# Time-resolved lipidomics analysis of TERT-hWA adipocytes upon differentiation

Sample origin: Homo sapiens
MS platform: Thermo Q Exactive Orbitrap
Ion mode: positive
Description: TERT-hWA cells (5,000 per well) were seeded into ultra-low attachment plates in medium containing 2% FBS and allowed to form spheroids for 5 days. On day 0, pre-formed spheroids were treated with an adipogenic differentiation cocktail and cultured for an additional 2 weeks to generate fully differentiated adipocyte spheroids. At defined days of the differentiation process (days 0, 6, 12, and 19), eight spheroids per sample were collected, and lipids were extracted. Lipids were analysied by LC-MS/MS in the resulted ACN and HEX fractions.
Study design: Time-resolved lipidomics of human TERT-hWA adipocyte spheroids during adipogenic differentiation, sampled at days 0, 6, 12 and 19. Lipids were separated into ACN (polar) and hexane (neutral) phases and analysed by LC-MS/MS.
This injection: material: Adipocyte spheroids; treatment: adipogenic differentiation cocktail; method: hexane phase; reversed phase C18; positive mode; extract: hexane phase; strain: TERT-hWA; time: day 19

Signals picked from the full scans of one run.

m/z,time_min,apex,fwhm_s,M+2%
305.245,26.17,4.4e4,29,-
311.184,26.17,3.9e4,24,-
468.816,26.22,9.2e4,643,-
258.170,26.22,5.2e4,56,-
270.112,26.22,4.3e4,40,-
415.317,26.22,4.1e4,13,-
409.918,26.26,4.2e4,109,-
670.838,26.30,5.0e4,125,-
463.131,26.30,4.8e4,157,-
311.295,26.30,3.8e4,19,-
257.184,26.35,6.1e4,16,-
539.543,26.35,3.6e4,24,-
269.174,26.48,8.9e4,721,-
272.222,26.53,5.6e4,281,-
257.175,26.53,4.7e4,24,-
356.389,26.53,4.4e4,21,-
554.177,26.57,1.1e5,999,-
355.282,26.57,5.8e4,50,-
568.325,26.57,4.3e4,24,-
256.264,26.61,1.2e5,721,-
429.844,26.66,5.8e4,291,-
555.466,26.66,5.2e4,66,-
399.347,26.66,5.2e4,85,-
553.198,26.66,4.4e4,21,-
332.840,26.70,6.7e4,589,-
334.837,26.70,6.3e4,576,-
330.264,26.70,5.2e4,42,-
432.281,26.70,5.0e4,42,-
287.147,26.70,4.2e4,27,-
698.256,26.75,2.3e5,791,-
317.194,26.75,4.4e4,16,-
415.316,26.75,4.1e4,16,-
369.298,26.75,4.1e4,32,-
772.275,26.79,7.6e4,710,-
341.930,26.79,5.2e4,141,-
266.850,26.79,5.1e4,130,-
317.136,26.79,4.1e4,24,-
361.856,26.83,4.6e4,34,-
702.537,26.83,3.8e4,53,-
429.319,26.88,4.4e4,48,-
374.327,26.88,4.3e4,29,-
298.246,26.92,7.0e4,263,-
316.212,26.92,4.7e4,93,-
307.190,26.92,4.4e4,50,-
279.194,26.92,4.0e4,37,-
264.254,26.97,1.8e5,724,-
279.232,26.97,1.4e5,886,-
257.100,26.97,6.8e4,646,-
263.935,26.97,6.5e4,50,-
519.361,26.97,5.5e4,117,-
291.194,26.97,5.3e4,106,-
524.835,26.97,5.0e4,80,-
468.873,26.97,4.6e4,32,-
585.477,26.97,4.5e4,37,-
351.912,27.01,2.0e5,162,-
613.183,27.01,9.1e4,783,-
453.398,27.01,8.5e4,1072,-
286.202,27.01,5.9e4,165,-
252.051,27.01,4.8e4,29,-
341.305,27.01,4.6e4,34,-
255.232,27.06,1.6e5,1088,-
594.603,27.06,7.1e4,514,-
304.300,27.06,4.9e4,104,-
539.543,27.06,4.7e4,45,-
562.366,27.10,1.7e5,1001,-
263.082,27.10,8.3e4,756,-
274.165,27.10,6.4e4,173,-
504.850,27.10,6.3e4,56,-
567.574,27.10,5.6e4,42,-
297.131,27.10,5.1e4,45,-
475.415,27.14,2.0e5,449,-
269.248,27.14,1.6e5,721,-
492.442,27.14,1.6e5,366,-
256.851,27.14,1.2e5,360,-
700.255,27.14,1.1e5,783,-
355.282,27.14,5.4e4,13,-
796.740,27.14,5.2e4,34,-
253.180,27.19,1.4e5,726,-
252.998,27.19,1.2e5,597,-
665.461,27.19,9.4e4,718,-
371.163,27.19,7.8e4,457,-
407.846,27.19,4.8e4,42,-
328.249,27.19,4.3e4,26,-
555.177,27.19,4.2e4,21,-
420.320,27.23,1.7e5,657,-
625.238,27.23,1.3e5,786,-
257.191,27.23,1.2e5,510,-
285.298,27.23,6.3e4,694,-
323.147,27.23,5.3e4,45,-
253.216,27.28,9.0e4,740,-
321.241,27.28,7.4e4,475,-
667.951,27.28,6.6e4,103,-
308.207,27.28,5.8e4,303,-
326.342,27.28,5.3e4,252,-
271.190,27.28,5.3e4,352,-
849.774,27.28,5.0e4,111,-
701.256,27.28,5.0e4,117,-
588.553,27.28,4.9e4,32,-
649.466,27.28,4.8e4,29,-
556.443,27.32,1.8e5,1193,-
380.280,27.32,1.2e5,716,-
478.179,27.32,8.6e4,689,-
366.253,27.32,7.9e4,186,-
485.360,27.32,5.1e4,114,-
368.265,27.32,5.1e4,72,-
363.311,27.32,4.6e4,176,-
539.164,27.32,4.5e4,50,-
531.478,27.36,9.4e4,408,-
386.919,27.36,8.4e4,289,-
406.786,27.36,7.7e4,125,-
638.657,27.36,7.1e4,630,-
824.770,27.36,6.2e4,114,-
289.178,27.36,5.6e4,353,-
338.342,27.36,5.6e4,122,-
281.211,27.36,5.1e4,56,-
408.332,27.36,4.8e4,69,-
267.269,27.36,4.6e4,21,-
758.223,27.41,1.6e5,791,-
347.890,27.41,1.2e5,244,-
357.147,27.41,8.9e4,377,-
283.840,27.41,7.5e4,183,-
520.437,27.41,6.5e4,306,-
378.831,27.41,5.7e4,156,-
256.821,27.41,5.7e4,58,-
419.352,27.41,5.4e4,231,-
304.300,27.41,5.2e4,93,-
379.253,27.41,5.0e4,98,-
432.281,27.41,4.6e4,11,-
331.203,27.45,2.7e5,659,-
336.568,27.45,1.0e5,289,-
548.376,27.45,9.8e4,194,-
264.910,27.45,8.7e4,371,-
628.500,27.45,8.2e4,786,-
405.849,27.45,7.7e4,172,-
334.479,27.45,6.8e4,42,-
349.237,27.45,6.1e4,247,-
385.183,27.45,4.5e4,32,-
308.862,27.45,4.5e4,21,-
411.173,27.50,1.3e5,651,-
335.221,27.50,1.1e5,692,-
263.685,27.50,9.7e4,93,-
322.869,27.50,8.2e4,297,-
400.234,27.50,8.2e4,537,-
563.371,27.50,7.0e4,638,-
585.376,27.50,5.3e4,114,-
355.282,27.50,5.1e4,21,-
285.206,27.50,5.0e4,34,-
330.264,27.50,4.8e4,82,-
414.184,27.50,4.7e4,72,-
328.082,27.54,1.8e5,726,-
289.932,27.54,1.8e5,263,-
324.275,27.54,1.7e5,1085,-
251.200,27.54,1.5e5,726,-
765.578,27.54,1.5e5,732,-
272.186,27.54,1.5e5,1039,-
294.155,27.54,1.5e5,988,-
648.463,27.54,1.4e5,732,-
320.872,27.54,1.3e5,241,-
270.279,27.54,1.1e5,1171,-
479.394,27.54,8.5e4,713,-
277.142,27.54,8.2e4,505,-
363.231,27.54,6.1e4,151,-
319.285,27.54,5.9e4,377,-
316.212,27.54,5.6e4,220,-
264.853,27.54,5.6e4,228,-
352.234,27.54,5.6e4,247,-
364.234,27.54,5.0e4,88,-
305.172,27.54,5.0e4,180,-
538.145,27.54,4.8e4,85,-
302.196,27.59,1.6e5,1187,-
363.253,27.59,1.4e5,643,-
356.279,27.59,1.3e5,529,-
295.227,27.59,1.1e5,791,-
687.202,27.59,9.4e4,724,-
299.258,27.59,7.9e4,643,-
516.427,27.59,7.5e4,529,-
283.190,27.59,7.2e4,824,-
276.217,27.59,6.6e4,358,-
309.168,27.59,5.4e4,186,-
399.347,27.59,4.8e4,101,-
293.869,27.59,4.7e4,34,-
447.347,27.63,2.7e5,657,-
483.409,27.63,1.3e5,1115,-
504.348,27.63,1.0e5,156,-
326.269,27.63,7.1e4,595,-
334.730,27.63,6.2e4,37,-
465.378,27.63,6.0e4,538,-
600.469,27.67,1.3e5,1185,-
315.253,27.67,1.2e5,848,-
415.878,27.67,5.6e4,247,-
362.227,27.67,5.3e4,74,-
463.809,27.67,4.4e4,26,-
821.743,27.67,4.4e4,24,-
275.258,27.72,2.1e5,721,-
445.971,27.72,1.3e5,148,-
428.199,27.72,1.2e5,740,-
344.228,27.72,1.1e5,1123,-
388.859,27.72,9.0e4,419,-
646.460,27.72,7.5e4,676,-
666.688,27.72,6.2e4,133,-
380.827,27.72,6.0e4,122,-
330.301,27.72,5.9e4,622,-
320.243,27.72,5.8e4,326,-
284.222,27.72,5.7e4,133,-
399.230,27.76,2.5e5,797,-
562.521,27.76,7.8e4,592,-
378.213,27.76,6.1e4,406,-
702.537,27.76,5.6e4,19,-
252.051,27.76,5.5e4,19,-
258.170,27.76,4.9e4,98,-
365.346,27.76,4.6e4,32,-
433.332,27.81,1.3e5,641,-
281.165,27.81,1.1e5,667,-
362.759,27.81,7.1e4,320,-
295.263,27.81,5.7e4,85,-
327.179,27.81,5.6e4,237,-
751.563,27.81,5.5e4,294,-
300.217,27.81,4.8e4,34,-
444.878,27.81,4.5e4,74,-
590.552,27.81,4.0e4,24,-
262.913,27.85,2.2e5,369,-
255.159,27.85,2.0e5,721,-
445.637,27.85,1.6e5,164,-
265.217,27.85,1.5e5,718,-
309.131,27.85,4.5e4,29,-
343.132,27.85,4.5e4,16,-
432.281,27.85,4.4e4,16,-
615.488,27.89,6.4e4,675,-
281.136,27.89,5.5e4,293,-
402.358,27.89,5.3e4,61,-
363.311,27.89,5.3e4,157,-
310.200,27.89,4.9e4,27,-
832.242,27.89,4.5e4,127,-
289.274,27.94,1.9e5,734,-
372.320,27.94,1.5e5,729,-
281.843,27.94,7.5e4,180,-
460.306,27.94,7.4e4,540,-
321.206,27.94,6.3e4,443,-
336.202,27.94,5.6e4,244,-
311.295,27.94,5.3e4,32,-
391.258,27.94,4.6e4,167,-
546.344,27.98,1.6e5,676,-
363.172,27.98,1.3e5,724,-
365.919,27.98,1.3e5,207,-
476.419,27.98,7.0e4,252,-
488.396,27.98,5.7e4,194,-
761.221,27.98,5.1e4,48,-
312.326,28.03,9.6e4,1306,-
500.244,28.03,6.2e4,146,-
297.279,28.03,5.6e4,122,-
483.866,28.03,5.0e4,72,-
338.232,28.07,8.5e4,616,-
384.347,28.07,5.1e4,16,-
254.824,28.07,4.6e4,80,-
388.255,28.12,8.0e4,657,-
336.902,28.12,5.6e4,24,-
773.276,28.12,5.2e4,40,-
267.269,28.12,5.0e4,24,-
308.862,28.12,5.0e4,24,-
552.198,28.16,1.0e5,781,-
291.872,28.16,7.6e4,532,-
551.515,28.16,5.8e4,127,-
754.338,28.20,6.4e4,194,-
422.290,28.20,6.3e4,138,-
297.243,28.25,2.8e5,1010,-
389.346,28.25,6.2e4,351,-
297.169,28.25,5.4e4,470,-
341.094,28.25,4.5e4,45,-
365.346,28.25,4.5e4,24,-
312.239,28.25,4.4e4,24,-
314.196,28.29,1.4e5,726,-
448.351,28.29,9.3e4,667,-
493.445,28.29,6.3e4,175,-
498.401,28.29,5.3e4,77,-
309.131,28.29,4.1e4,21,-
368.265,28.34,6.2e4,119,-
293.869,28.34,4.8e4,48,-
274.202,28.38,7.0e4,446,-
371.101,28.38,5.7e4,188,-
272.222,28.38,4.6e4,19,-
553.198,28.38,4.5e4,103,-
330.009,28.43,2.1e5,713,-
584.474,28.43,1.2e5,791,-
293.210,28.43,6.9e4,643,-
334.186,28.43,6.6e4,403,-
374.327,28.43,4.8e4,42,-
702.537,28.43,4.6e4,11,-
317.194,28.43,4.5e4,27,-
256.821,28.47,5.6e4,72,-
279.194,28.47,4.7e4,34,-
270.978,28.47,4.5e4,29,-
335.256,28.51,6.4e4,50,-
464.293,28.51,4.8e4,149,-
325.292,28.51,4.8e4,117,-
701.256,28.56,5.3e4,37,-
377.269,28.56,5.3e4,239,-
369.189,28.56,4.7e4,27,-
252.051,28.56,3.8e4,24,-
319.225,28.60,1.5e5,716,-
377.327,28.60,7.3e4,724,-
297.131,28.60,6.3e4,175,-
585.450,28.60,6.1e4,350,-
330.170,28.60,6.1e4,215,-
280.176,28.65,4.6e4,61,-
668.453,28.65,4.3e4,45,-
279.180,28.69,1.2e5,724,-
260.150,28.69,5.8e4,372,-
416.374,28.69,5.7e4,114,-
330.900,28.73,1.9e5,446,-
265.142,28.73,7.8e4,643,-
257.175,28.73,5.1e4,66,-
585.477,28.73,4.3e4,27,-
352.248,28.78,1.3e5,643,-
366.264,28.78,1.2e5,662,-
317.305,28.78,7.0e4,467,-
311.220,28.78,5.6e4,133,-
267.269,28.78,4.3e4,32,-
414.313,28.82,1.7e5,718,-
338.269,28.82,1.1e5,562,-
300.217,28.82,5.5e4,37,-
601.472,28.82,5.3e4,66,-
761.221,28.82,4.1e4,32,-
497.831,28.82,3.8e4,27,-
330.219,28.87,2.7e5,797,-
332.206,28.87,1.0e5,727,-
362.216,28.87,5.1e4,19,-
585.376,28.87,4.5e4,13,-
303.290,28.91,6.9e4,619,-
286.202,28.91,5.5e4,146,-
672.526,28.91,5.2e4,34,-
468.873,28.91,5.0e4,29,-
293.173,28.96,9.9e4,659,-
322.296,29.00,3.8e4,34,-
370.129,29.04,1.2e5,716,-
427.847,29.04,8.9e4,646,-
285.965,29.04,8.1e4,451,-
332.332,29.04,5.7e4,202,-
551.515,29.04,4.5e4,19,-
274.189,29.09,6.3e4,385,-
402.358,29.09,5.3e4,50,-
352.234,29.09,5.3e4,45,-
555.177,29.09,4.9e4,119,-
414.184,29.09,4.9e4,40,-
439.872,29.09,4.8e4,13,-
305.172,29.09,4.7e4,29,-
538.145,29.09,4.4e4,21,-
262.051,29.13,1.8e5,355,-
614.484,29.13,1.7e5,1120,-
441.789,29.13,9.6e4,491,-
456.847,29.13,7.2e4,435,-
267.232,29.13,6.4e4,486,-
268.199,29.13,6.0e4,335,-
295.116,29.13,5.5e4,178,-
389.112,29.13,5.4e4,42,-
338.342,29.13,5.2e4,21,-
287.147,29.13,4.9e4,42,-
310.200,29.13,4.5e4,24,-
341.094,29.13,4.1e4,24,-
259.205,29.13,4.0e4,27,-
386.282,29.13,3.9e4,21,-
478.390,29.18,2.4e5,718,-
750.559,29.18,1.0e5,729,-
265.180,29.18,9.8e4,726,-
331.223,29.18,8.5e4,657,-
283.176,29.18,6.0e4,433,-
485.360,29.18,5.3e4,50,-
330.264,29.22,6.1e4,16,-
362.216,29.22,5.0e4,29,-
519.360,29.22,4.8e4,53,-
368.292,29.27,6.6e4,570,-
304.300,29.27,5.3e4,77,-
257.175,29.27,4.6e4,29,-
736.544,29.27,4.1e4,26,-
309.168,29.31,5.7e4,178,-
483.865,29.31,5.5e4,29,-
390.856,29.35,5.4e4,167,-
361.856,29.35,5.0e4,135,-
666.688,29.35,4.8e4,48,-
281.211,29.35,4.6e4,85,-
272.259,29.40,6.3e4,713,-
309.131,29.44,5.7e4,64,-
588.553,29.44,4.5e4,32,-
308.941,29.49,8.7e4,390,-
304.176,29.49,5.8e4,343,-
272.222,29.49,4.7e4,32,-
273.185,29.53,2.6e5,659,-
414.184,29.53,4.7e4,32,-
626.237,29.57,8.7e4,716,-
406.786,29.57,6.4e4,130,-
266.850,29.57,5.9e4,114,-
277.178,29.57,5.9e4,521,-
672.526,29.57,4.5e4,24,-
251.127,29.62,9.8e4,665,-
402.825,29.62,9.0e4,643,-
362.227,29.62,5.0e4,64,-
761.221,29.62,4.7e4,58,-
570.458,29.66,2.4e5,1241,-
305.253,29.66,1.4e5,491,-
450.358,29.66,1.1e5,649,-
442.303,29.66,8.7e4,633,-
